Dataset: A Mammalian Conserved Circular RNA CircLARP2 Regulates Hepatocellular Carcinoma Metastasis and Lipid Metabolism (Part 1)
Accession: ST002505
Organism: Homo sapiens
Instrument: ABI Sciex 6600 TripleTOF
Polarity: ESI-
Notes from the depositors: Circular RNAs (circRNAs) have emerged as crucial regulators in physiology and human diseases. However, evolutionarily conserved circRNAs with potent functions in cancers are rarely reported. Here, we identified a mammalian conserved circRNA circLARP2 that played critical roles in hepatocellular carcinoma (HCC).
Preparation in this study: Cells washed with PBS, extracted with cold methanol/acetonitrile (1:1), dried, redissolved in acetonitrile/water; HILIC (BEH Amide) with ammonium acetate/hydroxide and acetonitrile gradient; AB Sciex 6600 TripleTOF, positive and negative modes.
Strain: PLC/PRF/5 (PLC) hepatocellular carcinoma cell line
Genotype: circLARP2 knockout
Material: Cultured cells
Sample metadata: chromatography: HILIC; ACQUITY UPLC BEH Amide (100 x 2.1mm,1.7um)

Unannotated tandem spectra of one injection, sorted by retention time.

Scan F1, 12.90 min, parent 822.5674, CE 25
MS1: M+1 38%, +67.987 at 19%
strong (>30%): 335.2971 772.6448 305.2503 754.5768 307.2655
medium (5-30%): 337.3136 309.2835 168.0432 279.2345 281.2503 78.9581 436.2878
weak (<5%): 359.2956 140.0115 418.2654 331.2670

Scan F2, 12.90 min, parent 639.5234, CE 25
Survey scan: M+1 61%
strong (>30%): 226.1370 434.0720 402.8767 78.0366 95.9313 126.0675

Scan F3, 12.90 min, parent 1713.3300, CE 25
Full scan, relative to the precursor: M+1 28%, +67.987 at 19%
strong (>30%): 112.9849
medium (5-30%): 772.6431 798.6625 797.6567 771.6456
weak (<5%): 975.0643 212.9165

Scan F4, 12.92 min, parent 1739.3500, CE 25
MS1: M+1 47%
strong (>30%): 112.9849
medium (5-30%): 798.6632 797.6588

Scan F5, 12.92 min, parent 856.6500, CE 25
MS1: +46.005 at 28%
strong (>30%): 797.6575
medium (5-30%): 168.0431 321.2817 335.2971 796.6270 78.9581 281.2491
weak (<5%): 349.3129

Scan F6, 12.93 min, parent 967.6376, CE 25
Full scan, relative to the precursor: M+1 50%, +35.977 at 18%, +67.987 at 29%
strong (>30%): 112.9849
medium (5-30%): 180.9724 630.0264 279.2037 363.1788 311.8873 216.1122

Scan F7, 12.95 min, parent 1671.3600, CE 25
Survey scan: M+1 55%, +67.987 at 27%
strong (>30%): 797.6577 798.6611
medium (5-30%): 168.0429 78.9582

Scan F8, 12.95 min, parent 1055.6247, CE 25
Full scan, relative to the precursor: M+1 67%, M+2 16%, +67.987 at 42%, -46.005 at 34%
strong (>30%): 174.9559
medium (5-30%): 146.9610 242.9443

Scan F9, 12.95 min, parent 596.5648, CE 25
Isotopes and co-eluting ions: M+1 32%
strong (>30%): 234.4725 159.0497 83.5396 217.8215 95.0331 116.2070

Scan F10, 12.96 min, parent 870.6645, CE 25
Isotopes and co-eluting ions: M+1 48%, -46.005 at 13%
strong (>30%): 305.2498 333.2813 810.6404
medium (5-30%): 365.3434 783.5922 152.9951 281.2499 501.3378 78.9583 335.2952 824.6729 283.2653 519.3454 417.2422 522.3950
weak (<5%): 419.2588 603.3842 554.3675 101.0239 89.0240 265.2049 410.1044 100.1382

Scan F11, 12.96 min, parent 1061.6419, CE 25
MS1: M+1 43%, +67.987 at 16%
strong (>30%): 112.9849
medium (5-30%): 180.9732 248.9612

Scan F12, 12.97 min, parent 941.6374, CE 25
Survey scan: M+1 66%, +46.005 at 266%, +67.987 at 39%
strong (>30%): 797.6545 128.9590
medium (5-30%): 301.9022 112.9850 387.2839 776.1537 140.8987 150.0559 192.0944 125.0507 707.1287

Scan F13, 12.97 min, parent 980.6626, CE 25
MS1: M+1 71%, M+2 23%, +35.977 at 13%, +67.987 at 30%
strong (>30%): 112.9849
medium (5-30%): 98.0732 361.8650 242.1298 121.0933

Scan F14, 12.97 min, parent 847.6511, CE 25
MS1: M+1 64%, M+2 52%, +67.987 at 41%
strong (>30%): 797.6573
medium (5-30%): 168.0428 78.9581

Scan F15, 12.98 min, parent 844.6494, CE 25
strong (>30%): 757.5765 335.2974 784.6288 339.3269 152.9958 281.2503 307.2654 367.3598 475.3233 78.9582
medium (5-30%): 503.3519 422.4044 253.2177 493.3332 89.0234 283.2655 279.2333 417.2427 419.2594 521.3629 337.3111 309.2812 112.9849 466.3311 101.0238 353.4337 96.9687 95.9522

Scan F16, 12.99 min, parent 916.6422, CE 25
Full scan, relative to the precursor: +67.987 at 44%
strong (>30%): 102.9560
medium (5-30%): 112.9847 217.8102 798.6609 710.4755 642.9849 428.3650 389.4218 277.0819 653.4539

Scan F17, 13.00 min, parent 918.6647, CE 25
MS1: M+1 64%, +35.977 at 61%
strong (>30%): 327.2343 858.6418 283.2441
medium (5-30%): 548.4094 104.9529 530.3989
weak (<5%): 102.9554 859.6279 872.9464 170.8225

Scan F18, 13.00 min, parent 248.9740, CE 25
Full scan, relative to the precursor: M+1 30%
strong (>30%): 248.9740
medium (5-30%): 112.9849

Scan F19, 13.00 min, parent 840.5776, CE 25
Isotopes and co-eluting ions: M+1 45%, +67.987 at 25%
strong (>30%): 309.2810 772.5889 283.2654
medium (5-30%): 281.2498
weak (<5%): 480.3122

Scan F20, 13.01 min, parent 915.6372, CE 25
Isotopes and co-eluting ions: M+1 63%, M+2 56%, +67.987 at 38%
strong (>30%): 102.9560
medium (5-30%): 797.6570 855.6674 305.7304 107.0049 381.8552

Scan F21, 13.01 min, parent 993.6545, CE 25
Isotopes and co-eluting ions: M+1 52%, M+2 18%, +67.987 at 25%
strong (>30%): 112.9849
medium (5-30%): 180.9731 797.6599

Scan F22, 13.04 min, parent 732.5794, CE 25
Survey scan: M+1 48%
strong (>30%): 112.9849
medium (5-30%): 255.2337
weak (<5%): 732.5876

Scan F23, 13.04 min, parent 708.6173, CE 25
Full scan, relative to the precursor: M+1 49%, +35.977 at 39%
strong (>30%): 89.0236
medium (5-30%): 340.2891 112.9848

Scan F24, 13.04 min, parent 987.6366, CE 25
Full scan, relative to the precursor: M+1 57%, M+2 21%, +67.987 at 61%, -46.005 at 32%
strong (>30%): 174.9560
medium (5-30%): 146.9607 112.9849 301.9061

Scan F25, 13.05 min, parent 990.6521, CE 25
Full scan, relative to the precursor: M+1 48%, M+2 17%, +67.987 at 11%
strong (>30%): 112.9849
medium (5-30%): 174.9561 180.9733 830.6386

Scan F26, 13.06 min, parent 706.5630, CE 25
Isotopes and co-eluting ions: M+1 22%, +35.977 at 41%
strong (>30%): 112.9849
medium (5-30%): 87.0079
weak (<5%): 370.3647

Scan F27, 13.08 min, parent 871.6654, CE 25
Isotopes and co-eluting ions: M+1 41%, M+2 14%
strong (>30%): 811.6725
medium (5-30%): 168.0430 78.9581

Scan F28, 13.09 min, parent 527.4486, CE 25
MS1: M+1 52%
strong (>30%): 527.4489
weak (<5%): 393.1680 265.7491

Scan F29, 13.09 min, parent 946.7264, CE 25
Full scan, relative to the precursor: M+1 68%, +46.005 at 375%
strong (>30%): 89.0236 101.0237 946.7242 113.0237 179.0561 622.6167 119.0344
medium (5-30%): 161.0456 143.0344 766.6575 784.6752 327.2342 339.3284 886.6709 87.0078 85.0286 131.0345 95.0130 83.0129 283.2458 125.0243 364.3600
weak (<5%): 221.0692 263.0799 149.0446 97.0290

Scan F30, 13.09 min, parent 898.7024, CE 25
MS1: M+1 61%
strong (>30%): 89.0236
medium (5-30%): 112.9848

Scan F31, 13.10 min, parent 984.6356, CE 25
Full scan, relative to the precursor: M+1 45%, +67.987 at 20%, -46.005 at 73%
strong (>30%): 174.9560 146.9610
medium (5-30%): 303.2351 101.0239 113.0236 89.0233 118.9654
weak (<5%): 585.6580 614.3486 152.9509

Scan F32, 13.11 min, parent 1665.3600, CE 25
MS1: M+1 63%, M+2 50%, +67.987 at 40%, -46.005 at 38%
strong (>30%): 809.6716 808.6708 89.0237 646.6183 647.6217 119.0343 101.0237
medium (5-30%): 113.0236 179.0562 405.2465 139.6744 358.5654 440.1450 87.7206

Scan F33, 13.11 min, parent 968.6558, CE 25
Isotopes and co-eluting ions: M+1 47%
strong (>30%): 115.9199 158.9751
medium (5-30%): 112.9851 100.9328 96.9329 124.1137 252.7303

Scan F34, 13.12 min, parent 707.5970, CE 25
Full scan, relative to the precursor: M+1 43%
strong (>30%): 112.9847
medium (5-30%): 102.0844 219.2737 89.0086

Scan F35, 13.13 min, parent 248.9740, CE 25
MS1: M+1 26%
strong (>30%): 248.9740
medium (5-30%): 112.9849

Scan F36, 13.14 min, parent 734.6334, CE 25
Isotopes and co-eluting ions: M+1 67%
strong (>30%): 89.0236
weak (<5%): 301.9475

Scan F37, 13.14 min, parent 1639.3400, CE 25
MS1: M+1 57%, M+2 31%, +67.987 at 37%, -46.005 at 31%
strong (>30%): 783.6614 101.0239 809.6758 808.6746 620.6021 646.6147 89.0237 782.6575 621.6073 647.6224 113.0240 233.5104 375.1307 265.8127 179.0563
medium (5-30%): 105.2573 718.5123 156.9898 105.3386 198.2581 198.7960

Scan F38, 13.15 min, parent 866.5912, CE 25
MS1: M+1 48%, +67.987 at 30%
strong (>30%): 281.2493 337.3127 798.6090
medium (5-30%): 335.2989 253.2182 309.2835 202.9866 301.9489 82.9534 365.3447 258.0462 433.2962 255.2328 535.5037 637.5240 270.0749

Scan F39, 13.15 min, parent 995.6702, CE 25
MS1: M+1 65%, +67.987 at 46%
strong (>30%): 112.9850
medium (5-30%): 799.6709 180.9731

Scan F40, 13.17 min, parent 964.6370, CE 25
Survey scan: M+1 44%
strong (>30%): 112.9849
medium (5-30%): 174.9560 180.9727 731.8425 146.9617
weak (<5%): 722.8279 351.7702

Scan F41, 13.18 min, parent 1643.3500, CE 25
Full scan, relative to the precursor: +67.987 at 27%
strong (>30%): 799.6735
medium (5-30%): 773.6539 168.0431 798.6651
weak (<5%): 78.9581

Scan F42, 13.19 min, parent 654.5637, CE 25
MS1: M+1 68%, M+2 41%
strong (>30%): 355.3237 383.3558 398.3669
medium (5-30%): 108.1052

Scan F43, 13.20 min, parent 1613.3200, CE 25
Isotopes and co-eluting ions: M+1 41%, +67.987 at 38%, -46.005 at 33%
strong (>30%): 782.6560 783.6636 798.5981 281.2497 301.9490 337.3149 101.0236 419.1106 620.5972 591.9550 124.9432 82.5803 275.0150
medium (5-30%): 80.1865

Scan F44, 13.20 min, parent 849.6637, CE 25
strong (>30%): 303.2341 799.6738 304.2374 365.3456
medium (5-30%): 366.3463 168.0432 334.2854 781.5998 333.2813 140.0114 78.9582 797.6567 789.6540 330.2545 259.2447 269.2502 269.9796 149.0145 262.2040
weak (<5%): 232.0355

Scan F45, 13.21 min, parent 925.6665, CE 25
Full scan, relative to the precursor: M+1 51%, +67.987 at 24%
strong (>30%): 112.9849
medium (5-30%): 797.6568

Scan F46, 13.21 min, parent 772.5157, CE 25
strong (>30%): 281.2497 309.2811 253.2182
medium (5-30%): 311.2966 283.2655 126.9045 339.3279 337.3113 168.0426
weak (<5%): 140.0115 196.0368

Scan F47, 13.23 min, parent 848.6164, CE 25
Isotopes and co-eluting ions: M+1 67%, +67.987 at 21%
strong (>30%): 303.2342 365.3427
medium (5-30%): 848.6246 788.6517 333.2817 305.2497 259.2443 798.6583 562.3903 780.6002
weak (<5%): 301.9474 329.2518 255.2347

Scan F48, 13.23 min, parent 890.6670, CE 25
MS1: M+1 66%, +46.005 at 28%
strong (>30%): 327.2344 830.6470 283.2437 303.2339
medium (5-30%): 822.6036 339.3279 520.4146 229.1958
weak (<5%): 794.1479

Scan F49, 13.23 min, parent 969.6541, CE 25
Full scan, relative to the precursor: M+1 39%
strong (>30%): 112.9849
medium (5-30%): 180.9723 773.6599 709.5743
weak (<5%): 915.5547 134.9060 161.9145

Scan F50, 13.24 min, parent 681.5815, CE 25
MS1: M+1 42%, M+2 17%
strong (>30%): 205.5150 296.9305 138.6732 121.3496

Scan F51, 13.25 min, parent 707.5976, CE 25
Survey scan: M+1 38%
strong (>30%): 301.9043 84.6856 169.3991 697.9333 77.6455 88.8398 121.8478
